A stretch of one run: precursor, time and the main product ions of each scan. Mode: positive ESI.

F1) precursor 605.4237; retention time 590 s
255.230 41
261.109 32
283.258 9
298.739 11
319.189 12
365.133 100
366.136 27
563.388 10
599.768 15
600.100 12
602.446 10
602.576 11
603.492 45
603.543 13

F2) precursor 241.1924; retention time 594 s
105.031 100
112.107 38
123.111 38
133.967 33
140.144 33
163.074 60
190.916 32
191.094 35
192.899 38
194.986 40
199.131 44
202.895 43
235.152 41
236.129 32

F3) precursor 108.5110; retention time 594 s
91.007 40
91.902 28
98.015 63
98.961 34
100.012 100
101.008 32
102.030 46

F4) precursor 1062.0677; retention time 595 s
112.087 15
141.112 100
142.114 12
316.128 6
440.512 6
576.731 7
661.829 6
691.685 7
709.651 7
728.481 6
768.109 7
801.598 7
885.030 6
1032.079 6

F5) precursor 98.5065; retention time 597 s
89.009 100

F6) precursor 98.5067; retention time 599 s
89.504 100
90.008 20
90.503 24

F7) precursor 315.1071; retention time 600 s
105.032 37
106.033 9
109.062 9
141.115 9
149.058 100
150.059 16
177.089 49
178.088 9
190.877 9
222.878 9
226.999 10
245.004 11
250.933 11
274.855 16

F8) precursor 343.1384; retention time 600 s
105.032 34
127.860 5
150.989 4
163.074 100
164.077 20
183.011 4
199.934 4
221.122 4
237.184 3
242.901 4
254.885 4
271.183 5
284.806 3
293.889 4

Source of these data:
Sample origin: Homo sapiens
Acquired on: maXis
Material: skin swab
Dataset: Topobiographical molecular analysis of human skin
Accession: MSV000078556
